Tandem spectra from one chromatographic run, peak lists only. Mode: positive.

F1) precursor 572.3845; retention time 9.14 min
top, >70% | 572.3851
high, 30-70% | 248.1244
mid, 10-30% | 220.1313 / 266.1346 / 267.1366 / 400.2372 / 460.2579 / 461.2665 / 512.3686
low, <10% | 120.0578 / 175.1077 / 233.0707 / 235.0802 / 235.1267 / 236.1292 / 237.1475 / 239.1481 / 249.1252 / 288.1232 / 348.1394 / 360.3331 / 361.3349 / 380.9324 / 383.2431 / 401.2386 / 415.2396 / 416.1607 / 457.2899 / 462.2892 / 513.3678 / 513.3997 / 514.3652 / 541.8539 / 568.5530 / 569.2792 / 570.3101

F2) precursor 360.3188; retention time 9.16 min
top, >70% | 158.9614
high, 30-70% | 128.9478 / 149.1203 / 150.1330 / 226.9534 / 230.0544 / 300.1437 / 318.1911
mid, 10-30% | 116.9619 / 205.9394 / 214.9464 / 227.2287 / 358.3751
low, <10% | 48.0204

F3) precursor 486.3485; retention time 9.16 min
top, >70% | 374.2227 / 486.3490
high, 30-70% | 129.9849 / 158.9847 / 200.9464 / 255.9942 / 263.1055 / 424.3282
mid, 10-30% | 158.9621 / 217.1198 / 226.9557 / 230.9245 / 249.2191 / 253.1428 / 262.0928 / 262.1154 / 267.1789 / 283.0951 / 361.8079 / 373.1843 / 373.9805 / 375.2247 / 376.9228 / 399.2122 / 404.7825 / 419.1745 / 427.2809 / 443.3034 / 458.4142
low, <10% | 193.0751 / 374.6697

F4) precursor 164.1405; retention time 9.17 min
top, >70% | 134.0937 / 135.1012
high, 30-70% | 120.0791 / 149.1142
mid, 10-30% | 92.0530 / 103.0504 / 118.0643 / 119.0698 / 121.0905 / 136.0696 / 136.1069 / 137.0743 / 146.0739 / 147.0955 / 148.1061 / 149.0814 / 151.0611 / 164.1418
low, <10% | 134.1657 / 137.1466

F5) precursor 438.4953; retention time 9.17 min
top, >70% | 438.4953
low, <10% | 107.9582 / 134.9992 / 137.0184 / 186.2236 / 189.0533 / 233.1162 / 242.2856 / 275.1322 / 322.8550 / 323.2020 / 369.2273 / 371.1494 / 375.2401 / 382.7407 / 393.2029 / 410.2826 / 435.2242 / 436.3417

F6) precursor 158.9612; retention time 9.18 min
top, >70% | 106.0047 / 118.0903 / 157.1682
high, 30-70% | 117.0523 / 118.0622 / 144.0795 / 145.0822 / 146.0775

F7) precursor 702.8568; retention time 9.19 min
top, >70% | 226.9479
mid, 10-30% | 129.9849 / 158.9609 / 184.0627 / 227.9522 / 251.9505 / 260.1247 / 278.9183 / 294.9347 / 302.1399 / 337.2805 / 348.2527 / 361.3348 / 362.3181 / 362.9148 / 362.9444 / 364.9266 / 365.1253 / 366.1210 / 367.1346 / 388.2227 / 390.8347 / 412.8423 / 430.9046 / 442.8510 / 560.4815 / 561.5185 / 563.5387 / 605.5471 / 647.7983
low, <10% | 228.9509 / 357.1442 / 368.2069 / 428.8744 / 605.4540 / 661.4700

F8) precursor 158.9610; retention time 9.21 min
top, >70% | 146.0814
high, 30-70% | 117.0911 / 130.0734 / 145.0688

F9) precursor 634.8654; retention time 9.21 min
top, >70% | 226.9483
mid, 10-30% | 158.9624 / 159.9649 / 163.1038 / 165.0540 / 216.9175 / 227.9522 / 233.1527 / 283.2558 / 294.9295 / 295.9349 / 298.2366 / 300.2230 / 305.2612 / 310.9307 / 322.8658 / 329.2407 / 362.9255 / 364.2689 / 381.3054 / 433.8510 / 447.1836 / 453.4381 / 459.8384 / 460.8162 / 545.3479 / 563.3545 / 566.8127 / 576.3333 / 587.4130 / 595.5346 / 632.4413 / 633.3476
low, <10% | 297.9445 / 375.8533 / 633.1973

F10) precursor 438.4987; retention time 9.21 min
top, >70% | 438.4998
mid, 10-30% | 129.9849 / 166.9309 / 222.9203 / 226.9528 / 234.9216 / 240.9197 / 274.0966 / 283.0917 / 330.8785 / 331.2081 / 372.1508 / 389.1762
low, <10% | 254.8905

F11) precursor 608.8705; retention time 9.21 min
top, >70% | 200.9475
mid, 10-30% | 134.0136 / 135.0003 / 158.9596 / 201.9548 / 209.0786 / 220.0887 / 249.1437 / 268.0970 / 269.1342 / 270.9722 / 294.1266 / 310.9272 / 320.9412 / 336.9179 / 338.1656 / 359.1667 / 423.1975 / 471.3597 / 494.2989 / 545.4827 / 605.4001 / 606.4142
low, <10% | 230.9185 / 265.0945 / 268.9445 / 273.1354 / 313.0574 / 337.9351 / 347.2136 / 449.8093 / 495.3304 / 516.3259 / 602.8174 / 604.7735 / 607.2966

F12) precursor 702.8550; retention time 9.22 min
top, >70% | 226.9464
high, 30-70% | 242.9318 / 243.9347 / 362.9232 / 363.2912 / 367.2631 / 430.9093 / 433.0762
mid, 10-30% | 129.9804 / 134.9992 / 158.9580 / 184.0762 / 200.9549 / 227.9492 / 249.8951 / 296.8703 / 310.9061 / 314.8876 / 335.1458 / 360.3255 / 361.3102 / 362.3305 / 362.9710 / 363.1682 / 365.1354 / 366.1057 / 367.1117 / 377.2977 / 389.8950 / 414.9030 / 496.2698 / 550.3320 / 556.4275 / 599.7917 / 605.5336 / 648.8169

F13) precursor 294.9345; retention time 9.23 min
top, >70% | 158.9635
high, 30-70% | 271.8870
mid, 10-30% | 90.9717 / 109.0943 / 123.0396 / 142.9566 / 159.9599 / 164.9364 / 165.1588 / 180.0616 / 181.1127 / 221.1085 / 222.1989 / 226.9468 / 278.1444
low, <10% | 159.0776 / 168.2087 / 235.1657

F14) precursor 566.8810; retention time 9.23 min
top, >70% | 226.9474
high, 30-70% | 158.9590
mid, 10-30% | 159.9699 / 191.9292 / 219.0978 / 222.1129 / 239.9538 / 282.3087 / 283.2859 / 294.9361 / 325.9161 / 360.3142 / 385.2327 / 386.2881 / 388.8582 / 390.8505 / 442.3737 / 453.8153 / 544.3306 / 550.8037 / 564.3989 / 564.5029 / 565.3023
low, <10% | 90.9698 / 324.8571 / 496.3186 / 556.7608

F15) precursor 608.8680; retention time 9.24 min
top, >70% | 200.9493
high, 30-70% | 226.9501
mid, 10-30% | 132.9881 / 158.9546 / 164.0736 / 205.0778 / 211.1990 / 223.1254 / 228.9449 / 235.1260 / 251.1582 / 265.0977 / 266.9577 / 270.9657 / 271.1098 / 273.1354 / 275.1520 / 276.1565 / 291.1036 / 322.1602 / 378.9153 / 392.2800 / 403.3383 / 406.9636 / 416.2703 / 494.9407 / 495.3038 / 542.3173 / 571.3229 / 577.3514 / 586.9790 / 593.4965 / 602.8516 / 606.4340 / 606.5808 / 607.3359

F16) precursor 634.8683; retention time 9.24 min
top, >70% | 226.9490
mid, 10-30% | 150.1257 / 158.9616 / 215.1215 / 223.1581 / 228.9931 / 290.1400 / 294.9398 / 295.1583 / 299.2410 / 322.8479 / 362.9260 / 381.2587 / 381.8185 / 391.8505 / 438.8145 / 466.3008 / 505.1987 / 565.1130 / 567.1871 / 577.4279 / 632.3112
low, <10% | 160.9682 / 229.1858 / 230.8308 / 297.2442 / 298.2297 / 359.9290 / 402.3557 / 431.2723 / 528.7818 / 541.1222 / 547.2457

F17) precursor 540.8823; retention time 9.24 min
top, >70% | 200.9484
high, 30-70% | 134.9996 / 226.9467 / 265.1366 / 267.1236 / 292.9605 / 539.3367
mid, 10-30% | 116.0447 / 158.9571 / 197.9727 / 201.9548 / 202.9828 / 203.1019 / 209.0786 / 244.9771 / 254.2808 / 265.9604 / 287.1983 / 360.3217 / 361.3197 / 522.3215 / 534.3981
low, <10% | 388.2227

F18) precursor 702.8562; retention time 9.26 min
top, >70% | 226.9460
high, 30-70% | 294.9258 / 516.2762
mid, 10-30% | 125.1323 / 137.0487 / 158.9580 / 176.9878 / 184.0657 / 227.9582 / 228.9509 / 233.1132 / 236.9881 / 247.0873 / 265.2468 / 276.9276 / 337.2842 / 360.3104 / 362.9106 / 363.9195 / 365.1430 / 366.8525 / 366.9097 / 367.2299 / 380.9052 / 395.2616 / 403.8501 / 427.1616 / 434.8796 / 458.2693 / 478.8599 / 499.2002 / 522.8993 / 527.8486 / 587.2924 / 649.8616 / 700.4996

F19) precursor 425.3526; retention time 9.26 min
top, >70% | 425.3532
mid, 10-30% | 133.0477 / 134.0482 / 135.0038 / 184.0735 / 222.9025 / 240.9171 / 241.9123 / 275.1751 / 287.0634 / 337.1161 / 347.2396
low, <10% | 150.1232 / 175.9145 / 245.8813 / 277.1396 / 309.1225 / 323.1877 / 326.8725 / 342.8368 / 349.2488 / 357.1329 / 422.7596

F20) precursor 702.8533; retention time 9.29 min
top, >70% | 226.9484
mid, 10-30% | 123.0418 / 158.9632 / 184.0735 / 216.9204 / 227.9598 / 228.9509 / 294.9369 / 332.8835 / 340.1374 / 362.9201 / 407.3090 / 456.8474 / 490.8228
low, <10% | 99.0772 / 200.9464 / 227.1177 / 230.9608 / 305.2091 / 363.1264 / 391.1810 / 393.3015 / 410.9197 / 413.1456 / 430.9130 / 464.5276 / 495.3924 / 524.7805 / 567.1445 / 567.2629 / 630.8308 / 637.8984 / 677.8364 / 694.6022 / 699.4045 / 700.5945

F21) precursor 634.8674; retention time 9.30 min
top, >70% | 226.9483
high, 30-70% | 90.9759 / 158.9627 / 226.9977 / 243.9347 / 270.9820 / 294.9334 / 351.2936 / 362.9293 / 397.2186 / 398.8584 / 412.0945 / 495.4411 / 621.7862
mid, 10-30% | 224.9455 / 238.0801 / 295.9384 / 346.0761 / 349.0889 / 359.8648 / 366.8563 / 378.8068 / 390.8426 / 450.8356 / 475.2304 / 499.1602 / 567.4146 / 614.7791 / 623.4050
low, <10% | 227.0937 / 633.0220

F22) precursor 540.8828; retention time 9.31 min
top, >70% | 200.9480
mid, 10-30% | 134.9992 / 139.0761 / 140.9553 / 158.9646 / 167.0620 / 226.9567 / 267.1301 / 270.9891 / 506.8327 / 508.3078 / 528.7269 / 532.8580
low, <10% | 138.0570 / 167.0338 / 233.1132 / 267.9862 / 305.2091 / 309.1610 / 337.9241 / 364.2726 / 389.1762 / 475.2998 / 478.3374 / 538.5698 / 539.2859

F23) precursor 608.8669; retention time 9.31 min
top, >70% | 200.9475
mid, 10-30% | 132.9812 / 134.9899 / 158.9747 / 226.9466 / 227.9673 / 258.1417 / 264.2624 / 270.9741 / 291.9293 / 304.1451 / 322.1635 / 336.9773 / 434.2888 / 435.2740 / 587.4998
low, <10% | 172.1079 / 201.9492 / 227.9402 / 274.1098 / 276.1598 / 324.1687 / 336.9236 / 388.2658 / 399.7572 / 407.8755 / 410.3390 / 447.9035 / 457.8476 / 475.0222 / 501.4081 / 544.1402 / 588.8126 / 605.4393 / 606.4240 / 607.3552

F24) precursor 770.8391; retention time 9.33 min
top, >70% | 226.9456 / 362.9256
high, 30-70% | 158.9590 / 244.9771 / 256.9663 / 294.9333 / 331.2878 / 396.1523 / 413.2629 / 414.2831 / 430.9028
mid, 10-30% | 106.9494 / 123.0396 / 184.0711 / 329.2443 / 336.9115 / 363.9195 / 365.9192 / 386.7732 / 406.9355 / 415.2761 / 424.1888 / 451.8851 / 473.7824 / 481.8477 / 498.8979 / 507.2315 / 507.6754 / 510.9945 / 588.8126 / 634.7557 / 636.7981 / 637.2853 / 649.7398 / 667.8527 / 708.7884

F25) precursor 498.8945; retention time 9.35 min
top, >70% | 158.9618
high, 30-70% | 159.9649
mid, 10-30% | 90.9715 / 140.9600 / 159.1152 / 195.0935 / 222.1781 / 223.0987 / 226.9468 / 253.1111 / 289.1544 / 294.9464 / 300.8716 / 301.0443 / 319.1290 / 339.1765 / 385.2249 / 423.2221 / 461.3632 / 471.2776 / 495.5386 / 496.3186
low, <10% | 206.9145 / 278.8884 / 295.0762 / 322.8586 / 382.9471 / 383.8434

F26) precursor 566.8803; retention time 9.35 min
top, >70% | 226.9481
high, 30-70% | 158.9596
mid, 10-30% | 193.0834 / 197.0777 / 211.0486 / 219.1185 / 225.0529 / 227.9462 / 228.9539 / 235.1260 / 236.1586 / 242.9318 / 244.9740 / 265.9636 / 299.2996 / 318.9086 / 319.2250 / 328.8508 / 333.1667 / 355.2586 / 372.8691 / 390.8465 / 430.8467 / 441.3153 / 454.7952 / 456.8900 / 512.8091 / 520.6672 / 530.7652 / 532.3298 / 564.5880 / 565.3448
low, <10% | 90.9717 / 464.4933 / 520.2450

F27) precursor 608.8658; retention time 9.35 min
top, >70% | 200.9496
high, 30-70% | 322.1653
mid, 10-30% | 117.0889 / 129.9849 / 132.9881 / 134.9992 / 158.9722 / 173.1329 / 189.0533 / 201.9463 / 208.9434 / 226.9502 / 234.1109 / 250.1468 / 265.9586 / 268.9448 / 270.9740 / 271.9165 / 272.0314 / 276.1565 / 282.2820 / 283.1017 / 293.0525 / 323.1590 / 336.9167 / 349.1744 / 406.8793 / 420.8385 / 434.8804 / 488.8320 / 516.8416 / 539.8683 / 542.8597 / 551.3316 / 560.8491 / 606.4191

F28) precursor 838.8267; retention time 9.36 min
top, >70% | 430.9047
high, 30-70% | 135.0048 / 147.1003 / 158.9657 / 184.0681 / 200.9415 / 207.9951 / 226.9460 / 336.9261 / 362.9215 / 455.1475 / 498.8822 / 518.8630 / 566.8676 / 591.8105 / 683.7509 / 744.5582 / 747.4445 / 768.5665 / 835.6587
mid, 10-30% | 237.1076 / 244.7529 / 270.9788 / 318.2160 / 431.0781 / 432.9105 / 473.2585 / 499.8986 / 513.4583 / 585.8657 / 587.8182 / 604.5630 / 614.8284 / 637.7828 / 652.6041 / 711.7161

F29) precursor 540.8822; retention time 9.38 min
top, >70% | 200.9485
mid, 10-30% | 132.9835 / 135.0025 / 136.0000 / 158.9623 / 242.9369 / 256.2586 / 268.9482 / 283.2659 / 291.9361 / 301.1133 / 350.1941 / 358.8876 / 382.8926 / 385.1741 / 427.2439 / 537.3466 / 538.4035
low, <10% | 136.1555 / 201.9520 / 203.2125 / 211.0718 / 226.9466 / 267.1463 / 322.8550 / 336.9243 / 520.5310 / 537.4019 / 538.7776

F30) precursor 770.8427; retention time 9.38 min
top, >70% | 362.9208
high, 30-70% | 226.9437 / 294.9349
mid, 10-30% | 158.9646 / 184.0716 / 200.9492 / 227.9512 / 281.1396 / 315.1490 / 364.9339 / 372.9190 / 375.0743 / 387.9130 / 413.2719 / 415.2436 / 417.3633 / 417.8350 / 430.9069 / 435.1660 / 437.1819 / 437.8604 / 450.8736 / 478.9601 / 481.1621 / 483.8243 / 499.8896 / 505.2300 / 568.8425 / 572.8175 / 612.8414 / 619.8077 / 625.2847 / 671.4783 / 675.5172 / 768.5830 / 768.6823

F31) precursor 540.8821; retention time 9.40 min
top, >70% | 200.9485
mid, 10-30% | 134.9983 / 158.9622 / 226.9503 / 270.9722 / 468.2711 / 538.2742
low, <10% | 123.0352 / 130.9829 / 132.9536 / 158.0927 / 174.9444 / 195.1074 / 202.9884 / 203.0593 / 229.1437 / 250.1059 / 256.2522 / 264.9584 / 359.2572 / 360.8773 / 425.1198 / 443.2196 / 473.3840 / 539.2747

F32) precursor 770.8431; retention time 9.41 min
top, >70% | 226.9476 / 362.9247
high, 30-70% | 158.9621 / 227.9522 / 294.9398 / 307.0685 / 430.9032
mid, 10-30% | 164.0023 / 184.0643 / 200.9520 / 227.2557 / 243.9285 / 259.9065 / 301.0580 / 303.8893 / 332.8871 / 336.9152 / 375.2478 / 381.2820 / 392.1775 / 400.8641 / 413.2631 / 414.2709 / 429.2248 / 434.8589 / 441.2944 / 478.8425 / 498.9112 / 501.3324 / 545.8127 / 561.8534 / 640.3738 / 652.4109 / 708.8679 / 717.0620 / 768.5333

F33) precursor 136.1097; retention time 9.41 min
top, >70% | 121.0862
high, 30-70% | 120.0762 / 136.1096
mid, 10-30% | 106.0623 / 122.0901 / 134.0938
low, <10% | 71.0645 / 91.0514 / 92.0473 / 95.0811 / 107.0695 / 109.0154 / 124.0727

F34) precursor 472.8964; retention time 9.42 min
top, >70% | 200.9497
high, 30-70% | 134.9983
mid, 10-30% | 158.9571 / 202.9799 / 203.0621 / 207.0719 / 223.0541 / 255.1193 / 270.9722 / 312.8708 / 335.0802 / 340.9380 / 341.0703 / 471.2215 / 471.3229
low, <10% | 424.3651 / 465.3601

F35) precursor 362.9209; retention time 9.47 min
top, >70% | 158.9613
mid, 10-30% | 90.9710 / 145.0774 / 175.1445 / 226.9515 / 230.0584 / 231.0606 / 232.0596 / 233.0524 / 240.0490 / 241.0556 / 242.0423 / 291.2768
low, <10% | 159.0148 / 159.1479

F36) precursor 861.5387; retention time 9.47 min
top, >70% | 471.2310
high, 30-70% | 415.1687 / 416.1624 / 527.2940 / 528.2946 / 563.2212 / 676.3398
mid, 10-30% | 158.9658 / 186.0743 / 187.0011 / 200.9492 / 208.0037 / 220.1815 / 226.9486 / 362.9330 / 378.9114 / 381.1422 / 397.1591 / 428.3594 / 433.1880 / 446.8932 / 472.2050 / 472.2360 / 473.2368 / 527.5012 / 529.3082 / 564.2236 / 581.2335 / 582.2250 / 586.4005 / 592.9778 / 692.7938 / 731.3929 / 775.4730 / 795.7602 / 797.3891

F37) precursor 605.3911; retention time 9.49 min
top, >70% | 605.3915
high, 30-70% | 200.9492 / 493.2635
mid, 10-30% | 140.9529 / 207.0605 / 225.0719 / 226.9490 / 336.9165 / 337.1672 / 339.3781 / 404.9066 / 424.8983 / 494.2782 / 504.8051 / 546.3764
low, <10% | 158.9601 / 161.0541 / 179.0616 / 226.0767 / 281.1196 / 288.9514 / 299.1447 / 308.8846 / 310.8885 / 332.1939 / 363.1378 / 369.2961 / 381.1461 / 411.2748 / 421.1897 / 438.7770 / 448.2574 / 489.3124 / 490.3115 / 492.8089 / 545.3788

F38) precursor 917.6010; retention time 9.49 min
top, >70% | 226.9467 / 581.2189 / 637.2830 / 638.2900
high, 30-70% | 90.9793 / 158.9596 / 177.0804 / 209.1879 / 219.1774 / 259.1659 / 260.1697 / 351.1220 / 379.9094 / 415.1672 / 420.8712 / 426.1339 / 430.9004 / 465.2110 / 471.2094 / 471.2522 / 472.2502 / 527.2807 / 528.3156 / 583.2193 / 639.2914 / 686.7881 / 693.3460 / 727.6633 / 731.4151 / 756.7829 / 772.3172 / 772.3560 / 779.2183 / 850.6777 / 870.2810 / 899.5971

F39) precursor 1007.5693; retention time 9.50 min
top, >70% | 226.9472
high, 30-70% | 200.9455 / 294.9361 / 329.2299 / 430.9004 / 441.1982 / 626.9181 / 666.7576 / 734.8047 / 736.8424 / 762.8062 / 764.7642 / 822.3992 / 829.2449 / 870.1929 / 870.2751 / 939.5901 / 940.5904
mid, 10-30% | 378.9114 / 500.9091 / 520.9397 / 532.8948 / 582.8685 / 617.8571 / 761.7292 / 761.7952 / 805.8015 / 841.7796 / 867.6879 / 869.4006 / 873.8542 / 902.6858 / 927.6645 / 939.9003 / 943.9804 / 1005.7249

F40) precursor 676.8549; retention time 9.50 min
top, >70% | 200.9482
high, 30-70% | 336.9188
mid, 10-30% | 128.9537 / 134.9976 / 201.9548 / 226.9497 / 261.1046 / 268.9286 / 270.9673 / 278.1743 / 307.0790 / 317.2050 / 337.9205 / 362.9217 / 369.1967 / 378.9114 / 390.8505 / 404.9146 / 430.9004 / 437.1777 / 448.9445 / 452.8535 / 472.8862 / 494.2679 / 515.8738 / 531.8891 / 539.1611 / 586.8151 / 605.3658 / 623.7280
low, <10% | 276.1763 / 407.7549 / 441.2818 / 456.1033 / 535.5120 / 609.4368

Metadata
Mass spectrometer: maXis
Run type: blank
Data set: CF sinusitis samples
